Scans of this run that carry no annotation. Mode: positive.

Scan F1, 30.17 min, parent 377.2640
Mz 359.2630 Int 63
Mz 345.2298 Int 8
Mz 341.4062 Int 9
Mz 331.2311 Int 8
Mz 321.1354 Int 30
Mz 319.1779 Int 13
Mz 317.2120 Int 17
Mz 292.1816 Int 7
Mz 291.0569 Int 5
Mz 279.1567 Int 41
Mz 265.1806 Int 20
Mz 261.1300 Int 90
Mz 247.0787 Int 100
Mz 233.2194 Int 15
Mz 217.2417 Int 6
Mz 195.1308 Int 30
Mz 181.1482 Int 11
Mz 165.1366 Int 5
Mz 156.1126 Int 6
Mz 148.9940 Int 39
Mz 141.0161 Int 5
Mz 113.1104 Int 30

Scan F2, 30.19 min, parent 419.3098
Mz 402.2616 Int 16
Mz 401.3040 Int 49
Mz 383.4540 Int 4
Mz 378.2050 Int 5
Mz 375.1328 Int 5
Mz 363.2158 Int 5
Mz 361.2622 Int 5
Mz 349.1860 Int 5
Mz 333.9516 Int 5
Mz 331.2151 Int 5
Mz 313.2672 Int 6
Mz 297.1704 Int 18
Mz 293.1097 Int 50
Mz 275.0608 Int 100
Mz 265.1755 Int 9
Mz 221.0929 Int 6
Mz 195.1300 Int 7
Mz 177.2061 Int 4
Mz 163.9356 Int 4
Mz 154.9972 Int 4
Mz 149.0620 Int 12
Mz 127.0393 Int 58

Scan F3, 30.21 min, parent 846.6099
Mz 830.4506 Int 4
Mz 829.5941 Int 23
Mz 828.4513 Int 24
Mz 811.3771 Int 4
Mz 803.5818 Int 10
Mz 798.0924 Int 6
Mz 787.5292 Int 8
Mz 786.6366 Int 3
Mz 783.4673 Int 4
Mz 765.0748 Int 7
Mz 759.5016 Int 12
Mz 750.6158 Int 3
Mz 705.9167 Int 4
Mz 700.5452 Int 4
Mz 661.6731 Int 100
Mz 616.5846 Int 3
Mz 590.3110 Int 6
Mz 564.3287 Int 5
Mz 561.6613 Int 3
Mz 528.7789 Int 4
Mz 478.5217 Int 4
Mz 255.1756 Int 4

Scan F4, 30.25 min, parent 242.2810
Mz 225.1298 Int 100
Mz 224.2110 Int 61
Mz 216.9104 Int 11
Mz 212.0326 Int 6
Mz 210.2330 Int 17
Mz 206.1893 Int 39
Mz 200.0942 Int 19
Mz 196.8702 Int 15
Mz 184.0350 Int 14
Mz 182.0324 Int 14
Mz 168.1194 Int 10
Mz 162.1575 Int 13
Mz 156.1313 Int 7
Mz 144.1172 Int 9
Mz 142.0996 Int 13
Mz 114.0923 Int 14
Mz 110.0513 Int 9
Mz 82.0373 Int 3

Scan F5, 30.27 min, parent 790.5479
Mz 773.5760 Int 7
Mz 772.6204 Int 23
Mz 746.7777 Int 3
Mz 737.5345 Int 2
Mz 734.3376 Int 3
Mz 731.6001 Int 6
Mz 729.1447 Int 3
Mz 728.3732 Int 3
Mz 703.4037 Int 5
Mz 690.5813 Int 2
Mz 661.5067 Int 4
Mz 653.3568 Int 2
Mz 650.6166 Int 3
Mz 606.7635 Int 2
Mz 605.5789 Int 100
Mz 594.4300 Int 2
Mz 591.4482 Int 7
Mz 570.6002 Int 2
Mz 506.5070 Int 2
Mz 481.2924 Int 2

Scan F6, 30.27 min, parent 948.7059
Mz 911.8568 Int 3
Mz 681.0380 Int 3
Mz 607.2855 Int 3
Mz 574.1150 Int 3
Mz 556.7977 Int 3
Mz 529.7937 Int 3
Mz 469.7488 Int 4
Mz 438.0429 Int 3
Mz 419.0409 Int 3
Mz 359.4309 Int 4
Mz 322.9379 Int 4
Mz 177.1095 Int 27
Mz 175.0933 Int 4
Mz 174.9818 Int 3
Mz 152.8995 Int 3
Mz 133.0840 Int 100
Mz 131.0682 Int 8
Mz 117.0894 Int 15
Mz 111.1153 Int 8
Mz 106.0154 Int 3
Mz 101.8526 Int 3
Mz 97.1001 Int 9

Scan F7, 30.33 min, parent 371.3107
Mz 362.9640 Int 2
Mz 355.0573 Int 28
Mz 354.2716 Int 7
Mz 353.2384 Int 29
Mz 330.1281 Int 4
Mz 329.0023 Int 30
Mz 328.1810 Int 3
Mz 313.1552 Int 2
Mz 311.0503 Int 5
Mz 310.2675 Int 2
Mz 294.9943 Int 6
Mz 287.1337 Int 3
Mz 259.1526 Int 100
Mz 253.1861 Int 4
Mz 243.1454 Int 3
Mz 241.0695 Int 37
Mz 195.0494 Int 7
Mz 146.9977 Int 19
Mz 129.0395 Int 22
Mz 111.0061 Int 2

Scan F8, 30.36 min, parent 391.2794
Mz 373.2747 Int 7
Mz 279.0921 Int 100
Mz 261.0251 Int 25
Mz 251.0328 Int 3
Mz 166.9453 Int 17
Mz 148.9466 Int 82
Mz 113.0146 Int 27
Mz 71.0601 Int 7

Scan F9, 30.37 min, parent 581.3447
Mz 526.1716 Int 3
Mz 525.1714 Int 100
Mz 469.1095 Int 21
Mz 393.0803 Int 47
Mz 337.0186 Int 37
Mz 295.1038 Int 3
Mz 239.0429 Int 5
Mz 185.0733 Int 3
Mz 184.0704 Int 13
Mz 147.1150 Int 6

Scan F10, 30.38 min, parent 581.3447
Mz 572.9200 Int 3
Mz 564.2985 Int 10
Mz 563.1864 Int 11
Mz 545.3016 Int 3
Mz 526.1827 Int 17
Mz 525.2834 Int 100
Mz 524.6824 Int 11
Mz 523.3110 Int 5
Mz 522.0816 Int 2
Mz 520.9023 Int 4
Mz 519.2104 Int 2
Mz 497.1879 Int 2
Mz 496.1883 Int 3
Mz 469.2724 Int 4
Mz 184.0526 Int 4

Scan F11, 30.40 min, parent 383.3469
Mz 366.2671 Int 8
Mz 365.2972 Int 88
Mz 355.3911 Int 4
Mz 341.1956 Int 3
Mz 339.1516 Int 2
Mz 337.3267 Int 3
Mz 327.1991 Int 5
Mz 323.2357 Int 13
Mz 309.1534 Int 3
Mz 295.3283 Int 3
Mz 283.2822 Int 2
Mz 271.1971 Int 2
Mz 255.2374 Int 2
Mz 239.2341 Int 4
Mz 127.0505 Int 72
Mz 109.0536 Int 100

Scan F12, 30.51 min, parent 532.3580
Mz 524.3187 Int 3
Mz 523.3517 Int 7
Mz 515.4182 Int 50
Mz 514.3514 Int 44
Mz 511.5658 Int 4
Mz 490.4769 Int 5
Mz 489.3709 Int 85
Mz 487.5415 Int 10
Mz 476.5813 Int 2
Mz 474.4370 Int 4
Mz 473.3564 Int 15
Mz 472.0474 Int 5
Mz 471.2502 Int 100
Mz 456.2780 Int 2
Mz 450.9854 Int 4
Mz 447.9131 Int 3
Mz 444.2258 Int 3
Mz 443.2386 Int 3
Mz 431.3012 Int 2
Mz 417.3183 Int 6
Mz 413.3927 Int 4
Mz 251.0861 Int 3

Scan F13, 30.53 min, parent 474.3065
Mz 474.3059 Int 4
Mz 418.2454 Int 36
Mz 362.1826 Int 100
Mz 325.3055 Int 17
Mz 306.1208 Int 11

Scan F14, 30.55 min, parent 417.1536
Mz 417.1529 Int 100
Mz 361.1568 Int 1
Mz 361.0914 Int 8
Mz 305.0294 Int 3
Mz 283.2588 Int 1
Mz 279.1106 Int 4
Mz 228.9990 Int 18
Mz 223.0484 Int 4
Mz 215.1399 Int 3
Mz 215.0805 Int 1
Mz 210.9883 Int 1
Mz 189.1611 Int 2
Mz 174.1461 Int 2
Mz 165.0286 Int 1
Mz 161.1303 Int 1
Mz 159.0778 Int 1
Mz 159.0183 Int 1
Mz 147.1147 Int 12
Mz 147.0181 Int 1
Mz 133.0992 Int 1
Mz 117.0086 Int 1
Mz 91.0530 Int 1

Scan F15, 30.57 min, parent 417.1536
Mz 408.3433 Int 6
Mz 399.3119 Int 26
Mz 398.6942 Int 5
Mz 387.0993 Int 2
Mz 362.1189 Int 4
Mz 361.0370 Int 100
Mz 359.1252 Int 4
Mz 356.9381 Int 4
Mz 335.0907 Int 35
Mz 305.0565 Int 23
Mz 297.2989 Int 6
Mz 283.2996 Int 4
Mz 280.0549 Int 3
Mz 279.0489 Int 56
Mz 271.2044 Int 3
Mz 229.0250 Int 10
Mz 223.0487 Int 15
Mz 215.0402 Int 15
Mz 189.1118 Int 2
Mz 165.0777 Int 4
Mz 159.0714 Int 4
Mz 147.1325 Int 3

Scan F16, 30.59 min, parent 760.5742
Mz 743.5728 Int 12
Mz 742.7988 Int 11
Mz 729.8168 Int 2
Mz 728.9723 Int 3
Mz 725.2402 Int 2
Mz 717.2032 Int 2
Mz 702.5980 Int 5
Mz 675.5851 Int 3
Mz 632.1832 Int 2
Mz 619.7681 Int 3
Mz 606.6277 Int 4
Mz 575.5565 Int 7
Mz 547.4075 Int 3
Mz 505.1602 Int 8
Mz 504.1022 Int 3
Mz 503.2499 Int 5
Mz 355.0909 Int 3
Mz 341.9673 Int 2
Mz 282.9387 Int 4
Mz 282.0861 Int 3
Mz 281.0359 Int 7
Mz 184.0132 Int 100

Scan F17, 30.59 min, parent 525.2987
Mz 470.1181 Int 2
Mz 469.1107 Int 39
Mz 413.0493 Int 7
Mz 393.0872 Int 2
Mz 355.9256 Int 3
Mz 337.0179 Int 5
Mz 239.0428 Int 11
Mz 222.1344 Int 2
Mz 185.0735 Int 2
Mz 184.0704 Int 7
Mz 119.0750 Int 8
Mz 118.0716 Int 63
Mz 117.0683 Int 100
Mz 109.0993 Int 3
Mz 105.1089 Int 3
Mz 104.1056 Int 11
Mz 92.0564 Int 5
Mz 91.0530 Int 13

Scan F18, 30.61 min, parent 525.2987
Mz 516.2527 Int 5
Mz 508.3609 Int 10
Mz 507.1818 Int 20
Mz 469.1456 Int 19
Mz 465.1469 Int 4
Mz 447.3129 Int 3
Mz 403.8538 Int 4
Mz 403.1976 Int 100
Mz 402.2557 Int 77
Mz 401.1774 Int 10
Mz 327.1435 Int 29
Mz 326.1467 Int 37
Mz 325.1533 Int 16
Mz 311.2124 Int 5
Mz 310.1685 Int 4
Mz 309.1554 Int 4
Mz 222.1229 Int 9
Mz 221.1177 Int 6
Mz 194.1298 Int 5
Mz 193.0743 Int 5
Mz 118.0198 Int 5
Mz 117.0100 Int 11

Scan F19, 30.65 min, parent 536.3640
Mz 503.1021 Int 3
Mz 415.0305 Int 23
Mz 395.3459 Int 100
Mz 364.3525 Int 6
Mz 359.0227 Int 5
Mz 344.9716 Int 7
Mz 341.0123 Int 4
Mz 321.3114 Int 3
Mz 299.0571 Int 44
Mz 281.0468 Int 31
Mz 223.0604 Int 4
Mz 221.0807 Int 4
Mz 167.0531 Int 5
Mz 155.0084 Int 3
Mz 149.0425 Int 20
Mz 104.1055 Int 4

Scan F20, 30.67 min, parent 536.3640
Mz 520.0410 Int 3
Mz 519.1284 Int 27
Mz 518.3617 Int 100
Mz 503.1003 Int 9
Mz 475.3553 Int 4
Mz 395.3104 Int 35
Mz 281.0418 Int 5

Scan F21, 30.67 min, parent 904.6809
Mz 621.1099 Int 2
Mz 453.5436 Int 2
Mz 309.7083 Int 2
Mz 308.7790 Int 2
Mz 307.9973 Int 2
Mz 221.9422 Int 2
Mz 184.0700 Int 7
Mz 177.1093 Int 22
Mz 175.0939 Int 2
Mz 133.0840 Int 100
Mz 131.0690 Int 5
Mz 126.0643 Int 2
Mz 125.1304 Int 2
Mz 117.0893 Int 18
Mz 111.1157 Int 5
Mz 97.1000 Int 9

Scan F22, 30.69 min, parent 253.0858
Mz 239.9153 Int 17
Mz 235.1640 Int 8
Mz 235.1234 Int 4
Mz 229.9202 Int 68
Mz 217.1933 Int 5
Mz 211.0273 Int 8
Mz 197.1144 Int 5
Mz 195.0329 Int 32
Mz 193.0002 Int 14
Mz 168.9816 Int 100
Mz 151.1457 Int 4
Mz 150.9715 Int 7
Mz 150.9538 Int 16
Mz 138.9911 Int 5
Mz 135.1140 Int 4
Mz 132.9611 Int 22
Mz 126.9355 Int 9
Mz 123.1156 Int 8
Mz 116.9664 Int 57
Mz 109.0993 Int 9
Mz 108.9251 Int 72
Mz 95.0844 Int 14

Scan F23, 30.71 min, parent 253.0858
Mz 236.2301 Int 3
Mz 235.1497 Int 92
Mz 233.7726 Int 3
Mz 225.2601 Int 6
Mz 217.2097 Int 20
Mz 211.0160 Int 71
Mz 197.1676 Int 7
Mz 195.0069 Int 100
Mz 192.9737 Int 46
Mz 189.1553 Int 3
Mz 181.1015 Int 4
Mz 177.1618 Int 3
Mz 175.1019 Int 3
Mz 169.0080 Int 5
Mz 155.1985 Int 3
Mz 151.0200 Int 6
Mz 138.1547 Int 5
Mz 125.0622 Int 3
Mz 123.1625 Int 3
Mz 113.0474 Int 2

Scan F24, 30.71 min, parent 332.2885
Mz 332.2896 Int 100
Mz 290.8273 Int 2
Mz 290.2437 Int 64
Mz 267.9352 Int 3
Mz 248.1974 Int 32
Mz 243.1245 Int 2
Mz 241.0934 Int 2
Mz 240.2649 Int 30
Mz 185.0082 Int 2
Mz 173.8527 Int 2
Mz 131.9283 Int 2
Mz 128.9490 Int 2
Mz 119.0840 Int 15
Mz 91.0531 Int 23

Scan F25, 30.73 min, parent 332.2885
Mz 323.1766 Int 7
Mz 315.2586 Int 76
Mz 314.2440 Int 80
Mz 303.1227 Int 5
Mz 299.8840 Int 5
Mz 297.2081 Int 16
Mz 296.1334 Int 3
Mz 290.2486 Int 100
Mz 287.9028 Int 6
Mz 287.2382 Int 10
Mz 284.3436 Int 3
Mz 269.2458 Int 7
Mz 259.1869 Int 4
Mz 254.0318 Int 5
Mz 248.2420 Int 4
Mz 231.1536 Int 4
Mz 211.0824 Int 11
Mz 199.0324 Int 4
Mz 167.0795 Int 5

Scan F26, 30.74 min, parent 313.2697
Mz 313.2692 Int 100
Mz 255.8860 Int 28
Mz 211.2027 Int 14
Mz 183.0988 Int 13
Mz 129.0528 Int 18
Mz 111.0426 Int 16
Mz 109.0998 Int 19
Mz 95.0842 Int 18

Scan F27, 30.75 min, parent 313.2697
Mz 296.3017 Int 31
Mz 295.1941 Int 41
Mz 281.2546 Int 21
Mz 277.1945 Int 7
Mz 270.0591 Int 7
Mz 267.3127 Int 16
Mz 257.2015 Int 10
Mz 253.2947 Int 8
Mz 243.1040 Int 5
Mz 241.1721 Int 6
Mz 239.2477 Int 37
Mz 229.2310 Int 7
Mz 211.2155 Int 100
Mz 205.1046 Int 43
Mz 201.1342 Int 9
Mz 197.2321 Int 5
Mz 149.0628 Int 7
Mz 85.0990 Int 87

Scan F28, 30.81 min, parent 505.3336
Mz 496.8459 Int 64
Mz 489.0811 Int 30
Mz 488.3385 Int 100
Mz 487.5071 Int 80
Mz 483.2039 Int 7
Mz 477.7714 Int 5
Mz 469.1926 Int 14
Mz 463.4026 Int 13
Mz 462.3647 Int 16
Mz 461.4377 Int 13
Mz 449.3729 Int 8
Mz 447.2653 Int 15
Mz 444.8266 Int 11
Mz 431.4442 Int 6
Mz 421.0412 Int 8
Mz 420.1551 Int 18
Mz 417.1461 Int 14
Mz 401.1438 Int 6
Mz 356.1738 Int 7
Mz 297.2894 Int 6
Mz 281.0499 Int 6
Mz 193.1244 Int 8

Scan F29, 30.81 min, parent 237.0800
Mz 237.0802 Int 7
Mz 195.0333 Int 100
Mz 152.9871 Int 3
Mz 134.9768 Int 10
Mz 116.9665 Int 79

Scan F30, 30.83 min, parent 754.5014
Mz 711.3062 Int 13
Mz 697.3110 Int 5
Mz 695.3348 Int 3
Mz 653.2905 Int 2
Mz 565.2549 Int 4
Mz 564.2506 Int 44
Mz 563.2468 Int 100
Mz 562.2432 Int 33
Mz 548.2587 Int 3
Mz 547.2540 Int 2
Mz 535.3394 Int 7
Mz 532.2635 Int 8
Mz 531.2584 Int 9
Mz 530.2501 Int 4
Mz 245.1105 Int 3
Mz 220.1758 Int 2
Mz 219.1709 Int 16
Mz 214.1255 Int 3
Mz 213.1216 Int 6
Mz 184.0702 Int 10
Mz 170.0535 Int 3
Mz 146.9797 Int 4

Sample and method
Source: Homo sapiens
Mass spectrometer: LTQ Orbitrap Velos
Sample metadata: extract: MPLEx chloroform/methanol, organic phase (lipids); treatment: mock infection; strain: Calu-3; time: 12 h; method: lipidomics LC-MS/MS, positive mode, C18 column, LTQ Orbitrap Velos; material: cultured lung cells, lipid extract
Project: Human Calu-3 cell lipidome response to H1N1
Repository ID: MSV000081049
